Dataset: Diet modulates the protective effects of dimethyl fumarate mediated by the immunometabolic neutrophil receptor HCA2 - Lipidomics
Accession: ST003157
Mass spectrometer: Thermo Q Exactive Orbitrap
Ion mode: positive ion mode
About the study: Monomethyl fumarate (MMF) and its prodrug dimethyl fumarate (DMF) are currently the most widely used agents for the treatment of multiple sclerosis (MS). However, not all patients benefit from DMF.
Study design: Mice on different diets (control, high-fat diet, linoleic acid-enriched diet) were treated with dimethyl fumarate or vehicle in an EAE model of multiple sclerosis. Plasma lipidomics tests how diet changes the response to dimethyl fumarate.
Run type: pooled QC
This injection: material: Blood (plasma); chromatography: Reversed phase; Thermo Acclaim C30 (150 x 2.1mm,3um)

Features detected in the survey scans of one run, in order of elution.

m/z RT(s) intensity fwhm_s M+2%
1647.352 1170 6.8e5 16 -
982.783 1170 6.0e5 22 -
759.571 1170 5.5e5 54 -
1622.348 1172 8.5e6 11 -
787.620 1172 5.8e6 11 23
761.605 1172 5.6e6 13 -
1617.395 1172 4.7e6 11 69
369.350 1172 3.5e6 13 -
1597.337 1172 3.5e6 11 -
813.616 1172 3.1e6 11 -
807.717 1172 2.7e6 11 -
603.534 1172 2.4e6 8 22
782.698 1172 1.7e6 13 -
1536.271 1172 1.2e6 11 -
1719.439 1172 9.0e5 13 -
872.750 1172 5.7e5 16 -
1541.363 1175 9.7e6 14 65
439.377 1175 9.1e6 11 -
577.518 1175 6.0e6 13 -
887.708 1175 1.0e6 30 -
1648.364 1178 1.3e7 16 85
1572.333 1178 1.3e7 11 63
1700.391 1178 1.1e7 22 -
1674.376 1178 8.1e6 19 -
856.737 1178 7.8e6 19 -
906.753 1178 7.6e6 14 -
1567.379 1178 6.4e6 11 66
801.696 1178 5.6e6 11 -
1721.456 1178 5.5e6 11 -
1593.394 1178 5.4e6 14 -
1643.412 1178 4.9e6 16 74
1695.437 1178 4.2e6 19 -
1669.421 1178 4.0e6 16 -
937.723 1178 1.5e6 19 -
706.612 1178 1.5e6 14 -
1746.459 1178 1.4e6 19 -
861.693 1178 1.2e6 22 -
865.652 1178 9.9e5 13 -
1073.898 1178 9.5e5 22 -
1745.453 1178 8.0e5 24 -
903.743 1180 1.1e7 11 -
1598.348 1180 9.7e6 14 57
1726.409 1180 9.5e6 14 -
932.768 1180 8.8e6 17 -
1624.361 1180 7.7e6 22 56
941.698 1180 6.2e6 14 -
1879.476 1180 3.9e6 14 -
1823.503 1180 3.5e6 22 -
962.791 1180 3.5e6 14 33
958.785 1180 3.0e6 28 -
1776.422 1180 3.0e6 11 -
839.650 1180 2.7e6 8 -
1750.403 1180 2.4e6 14 -
971.710 1180 1.3e6 30 -
1771.473 1180 1.2e6 14 -
775.680 1180 1.2e6 14 -
911.711 1180 1.1e6 11 -
834.728 1180 1.0e6 11 -
673.519 1180 8.3e5 19 -
1928.489 1180 6.6e5 11 -
1001.754 1183 5.2e6 33 -
1499.409 1183 3.7e6 11 -
991.714 1183 3.4e6 14 94
863.690 1183 2.8e6 14 -
1012.809 1183 2.1e6 11 -
545.455 1183 1.6e6 17 -
1043.727 1183 1.3e6 11 -
991.810 1183 5.2e5 11 -
1778.438 1186 9.4e6 14 -
1829.461 1186 7.8e6 17 -
1752.422 1186 7.8e6 11 -
1676.392 1186 7.0e6 19 59
827.712 1186 6.4e6 11 19
1802.440 1186 4.4e6 11 -
1697.454 1186 4.2e6 17 56
891.682 1186 3.8e6 11 -
1747.472 1186 3.6e6 17 -
1671.438 1186 2.5e6 22 -
621.487 1186 2.4e6 14 -
1797.490 1186 1.8e6 11 -
1853.456 1186 1.7e6 14 -
892.792 1186 1.4e6 9 -
886.763 1186 1.3e6 11 -
1011.810 1186 1.2e6 11 -
918.808 1186 1.1e6 25 -
942.807 1186 5.1e5 30 -
1728.423 1189 1.2e7 19 -
1749.487 1192 1.2e7 19 -
937.794 1192 7.9e6 13 -
1723.471 1192 5.4e6 19 -
571.471 1192 3.0e6 14 -
914.779 1192 2.3e6 16 -
682.613 1192 2.1e6 11 -
986.701 1192 1.3e6 16 -
1241.663 1192 7.6e5 16 -
617.513 1192 7.6e5 25 -
780.707 1194 1.1e7 13 18
882.754 1194 1.1e7 16 -
917.698 1194 1.0e7 13 -
754.691 1194 9.1e6 13 19
938.793 1194 9.1e6 11 -
897.699 1194 7.2e6 13 -
969.714 1194 6.5e6 16 -
897.892 1194 3.0e6 13 -
897.654 1194 2.6e6 13 -
1105.685 1194 2.5e6 11 -
785.660 1194 2.4e6 13 -
1027.772 1194 2.2e6 13 -
759.646 1194 1.7e6 19 -
1665.399 1194 1.6e6 11 -
888.766 1194 1.5e6 25 -
1173.673 1194 1.3e6 16 -
369.351 1194 1.2e6 13 -
563.503 1194 1.1e6 24 -
535.472 1194 1.1e6 16 -
941.798 1194 1.0e6 14 -
509.456 1194 9.3e5 13 -
967.809 1194 8.1e5 16 -
919.814 1194 7.2e5 22 -
908.769 1197 1.1e7 27 -
649.518 1197 4.8e6 30 -
946.885 1197 4.3e6 16 -
1573.428 1197 2.7e6 8 -
537.487 1197 1.6e6 11 -
913.724 1197 1.5e6 19 -
959.684 1197 1.3e6 16 -
984.799 1197 1.0e6 19 -
1440.439 1197 8.8e5 11 -
1822.436 1197 6.7e5 16 -
1799.506 1200 1.3e7 13 -
832.738 1200 1.2e7 19 -
647.503 1200 9.2e6 11 -
806.722 1200 9.0e6 19 -
1779.443 1200 8.9e6 28 -
1854.469 1200 7.6e6 11 -
1849.524 1200 6.1e6 11 107
1773.490 1200 5.6e6 22 -
967.714 1200 5.4e6 14 -
1875.537 1200 5.3e6 11 87
1880.488 1200 5.2e6 11 99
988.808 1200 4.0e6 14 28
987.812 1200 3.5e6 11 -
1019.728 1200 2.9e6 11 -
871.846 1200 1.9e6 22 -
871.687 1200 1.6e6 19 -
1155.699 1200 1.3e6 16 -
1690.412 1200 1.3e6 11 -
1901.550 1200 1.2e6 19 88
1906.503 1200 1.2e6 19 -
811.676 1202 1.7e6 16 -
1716.426 1202 1.2e6 14 -
863.710 1205 1.0e7 11 -
1003.771 1205 8.4e6 14 -
889.726 1205 5.5e6 11 -
1049.899 1205 2.9e6 33 -
561.487 1205 2.6e6 16 -
1793.462 1205 1.8e6 11 -
837.695 1205 1.5e6 11 -
1075.915 1208 3.8e6 25 -
939.740 1208 1.9e6 16 -
1023.883 1208 1.1e6 11 -
588.506 1208 8.1e5 16 -
934.784 1211 1.2e7 19 -
1828.540 1211 1.0e7 14 -
1833.493 1211 8.9e6 14 -
1648.447 1211 8.9e6 11 -
943.711 1211 4.6e6 22 -
964.811 1211 4.1e6 14 -
995.730 1211 3.6e6 11 -
956.773 1211 2.0e6 11 -
1879.555 1211 1.3e6 16 -
467.409 1213 1.1e7 19 -
922.690 1213 9.9e6 11 -
1653.397 1213 8.4e6 8 -
803.711 1213 4.4e6 11 -
960.800 1216 4.6e6 19 -
829.729 1219 9.9e6 11 -
519.441 1219 3.2e6 14 -
971.729 1222 3.7e6 20 -
837.735 1222 2.2e6 11 -
1777.521 1224 1.4e7 22 -
914.793 1224 9.1e6 14 14
940.808 1224 7.4e6 19 -
945.715 1224 4.7e6 16 -
893.702 1224 4.2e6 20 -
1783.470 1227 1.3e7 19 -
898.879 1227 1.1e7 25 -
1829.553 1227 1.0e7 14 -
649.519 1227 9.2e6 14 -
1834.503 1227 8.0e6 14 -
1854.561 1227 2.7e6 14 -
915.741 1227 1.5e6 14 -
782.724 1230 1.3e7 14 -
1720.461 1230 5.5e6 14 55
1860.516 1230 3.7e6 17 -
1694.443 1230 3.2e6 11 -
1696.450 1230 2.1e6 11 -
535.471 1230 2.0e6 11 -
1689.491 1230 1.7e6 11 -
936.800 1233 1.2e7 22 -
627.535 1233 1.1e7 19 -
891.742 1233 9.4e6 8 -
979.770 1233 8.8e6 33 -
1772.491 1233 4.8e6 11 -
561.487 1233 4.7e6 11 -
1767.534 1233 4.3e6 11 -
564.507 1233 3.3e6 11 -
653.550 1233 2.9e6 11 -
590.522 1233 2.0e6 14 -
1881.581 1233 1.4e6 11 -
928.813 1236 1.3e7 11 -
1077.930 1236 1.0e7 14 -
1026.848 1236 8.5e6 14 -
651.534 1236 8.4e6 19 -
1051.914 1236 5.5e6 27 33
919.715 1236 4.7e6 20 -
962.816 1236 4.7e6 27 -
997.743 1236 3.7e6 11 -
1769.544 1236 3.6e6 16 -
965.823 1236 2.7e6 11 -
1787.505 1238 1.1e7 27 -
1741.519 1238 1.0e7 14 89
954.831 1238 4.7e6 14 -
831.746 1241 9.2e6 11 -
801.693 1241 7.5e6 22 -
339.288 1241 1.3e6 36 -
916.811 1244 1.0e7 13 -
521.457 1244 6.4e6 13 -
1834.589 1244 4.5e6 22 -
601.468 1244 2.8e6 19 -
1808.572 1246 1.3e7 19 -
495.441 1246 5.9e6 13 -
895.718 1246 4.5e6 19 -
947.726 1249 5.3e6 11 -
973.740 1249 2.7e6 14 -
938.817 1252 1.3e7 22 -
1719.535 1252 9.6e6 11 49
1745.553 1252 9.1e6 17 -
1003.850 1252 8.2e6 22 -
1835.595 1252 5.9e6 16 -
1028.860 1252 3.5e6 30 -
1814.536 1255 1.2e7 11 71
589.519 1255 1.1e7 11 -
909.792 1255 1.0e7 11 -
653.551 1255 5.4e6 11 -
537.488 1255 4.3e6 16 -
964.833 1255 4.1e6 11 -
921.730 1255 3.1e6 11 -
911.798 1255 2.3e6 14 -
754.728 1257 9.9e6 8 -
983.802 1257 8.4e6 17 -
1599.402 1260 1.3e7 11 -
702.618 1260 9.2e6 11 -
1004.863 1260 8.4e6 17 -
941.832 1260 8.0e6 30 -
381.351 1260 3.5e6 22 -
967.848 1260 2.1e6 19 -
1578.341 1263 1.3e7 11 -
897.732 1263 5.4e6 11 -
902.697 1263 4.5e6 11 -
949.748 1263 2.6e6 14 -
885.791 1266 1.0e7 17 -
918.824 1266 8.6e6 17 -
367.336 1266 1.3e6 61 -
1524.374 1268 1.2e7 8 -
829.726 1268 9.5e6 14 -
1079.945 1268 5.8e6 25 25
523.472 1268 5.3e6 11 -
1818.566 1268 4.8e6 14 -
966.855 1268 3.1e6 28 -
1554.339 1271 1.0e7 11 -
981.867 1271 1.0e7 27 -
960.805 1271 3.4e6 14 -
395.367 1271 1.2e6 28 -
369.375 1274 1.4e7 11 -
1346.177 1274 1.2e7 11 -
591.535 1274 8.3e6 11 -
340.796 1274 6.0e6 11 -
341.047 1274 5.9e6 11 -
285.257 1274 3.9e6 11 -
369.320 1274 3.5e6 25 -
617.549 1274 3.4e6 14 -
2715.330 1274 2.7e6 11 -
566.523 1274 1.8e6 11 -
663.454 1274 1.2e6 79 -
838.786 1277 1.3e7 14 -
369.370 1277 1.2e7 11 -
372.360 1277 7.5e6 11 -
690.539 1277 6.2e6 11 -
273.257 1277 6.2e6 28 -
259.242 1277 6.2e6 19 -
895.773 1277 5.9e6 14 -
313.288 1277 5.8e6 11 -
369.382 1277 5.8e6 25 -
690.699 1277 5.2e6 11 -
869.759 1277 2.9e6 11 -
327.304 1277 2.7e6 28 -
565.519 1277 2.4e6 11 -
782.759 1279 1.3e7 11 -
537.524 1279 1.2e7 19 -
2040.733 1279 9.5e6 11 -
808.775 1279 7.9e6 11 -
860.807 1279 7.3e6 11 -
563.540 1279 6.2e6 11 -
561.523 1279 3.7e6 25 -
1006.879 1279 3.3e6 33 -
921.791 1279 3.3e6 11 -
968.865 1279 3.1e6 22 -
942.848 1282 1.3e7 14 -
1551.401 1282 1.1e7 5 -
886.823 1282 1.0e7 8 -
834.791 1282 9.7e6 11 -
589.555 1282 6.8e6 11 -
565.555 1282 6.8e6 11 -
743.653 1282 2.3e6 11 -
676.611 1285 1.1e7 8 -
678.619 1285 8.6e6 11 -
961.819 1285 6.2e6 11 -
305.247 1285 5.3e6 19 -
879.749 1285 3.2e6 17 -
912.837 1285 1.7e6 17 -
2566.292 1288 1.3e6 14 -
1917.710 1290 8.6e6 17 -
257.226 1290 7.8e6 14 -
328.797 1290 4.7e6 11 -
329.047 1290 4.3e6 11 -
299.273 1290 3.6e6 28 -
288.276 1290 3.0e6 28 -
301.288 1290 2.4e6 28 -
261.257 1290 2.1e6 25 -
1859.723 1293 1.2e7 11 -
1968.737 1293 1.1e7 17 -
893.837 1293 7.3e6 14 -
386.377 1293 1.6e6 22 -
944.863 1296 9.4e6 17 -
1043.954 1296 8.9e6 11 31
866.817 1296 7.4e6 11 -
563.540 1296 7.2e6 11 -
723.604 1296 5.4e6 17 -
1916.705 1296 4.4e6 14 -
2015.816 1296 4.2e6 14 -
2618.335 1296 3.1e6 11 -
856.811 1296 1.8e6 14 -
589.555 1299 1.1e7 11 -
537.524 1299 1.1e7 11 -
591.571 1299 1.0e7 11 -
1334.173 1299 9.7e6 11 61
970.880 1299 8.1e6 14 -
1952.788 1299 7.3e6 11 -
867.778 1299 7.1e6 14 -
1372.189 1299 7.0e6 11 -
1977.801 1299 6.1e6 17 -
1994.752 1299 5.4e6 11 -
815.746 1299 5.0e6 11 -
841.762 1299 3.8e6 11 -
1927.783 1299 3.6e6 11 -
893.794 1299 3.3e6 14 -
923.804 1299 1.7e6 11 -
685.589 1301 1.1e7 11 -
914.854 1301 1.1e7 11 -
1279.198 1301 1.0e7 11 -
654.619 1301 6.8e6 11 -
607.566 1301 6.1e6 11 -
633.582 1301 5.1e6 11 -
1954.802 1301 3.7e6 11 -
938.857 1301 2.9e6 25 -
1008.896 1301 2.8e6 11 -
659.598 1301 2.6e6 20 -
920.814 1301 1.9e6 11 -
2006.831 1301 1.7e6 11 -
1081.961 1301 1.3e6 11 -
372.371 1301 1.0e6 20 -
963.835 1304 1.3e7 14 -
885.788 1304 6.2e6 11 -
940.869 1304 4.4e6 17 -
989.850 1304 3.4e6 11 -
1010.910 1304 2.7e6 17 -
1129.011 1304 2.4e6 11 -
635.597 1304 2.2e6 9 -
966.886 1304 1.5e6 25 -
920.863 1307 1.0e7 14 -
946.879 1307 9.7e6 17 -
858.828 1307 3.5e6 9 -
1942.801 1307 2.2e6 26 -
721.668 1307 8.5e5 11 -
1346.249 1310 1.3e7 20 31
674.671 1310 8.7e6 11 -
972.895 1310 6.1e6 17 -
942.885 1310 5.0e6 23 -
894.848 1310 4.7e6 14 -
1968.818 1310 3.7e6 14 -
832.812 1310 3.1e6 11 -
658.652 1310 2.1e6 11 -
1995.843 1310 1.9e6 14 -
643.602 1310 1.8e6 17 -
780.780 1310 1.6e6 11 -
287.273 1313 7.1e6 14 -
651.608 1313 5.8e6 20 -
737.695 1313 5.5e6 14 -
257.226 1313 4.3e6 11 -
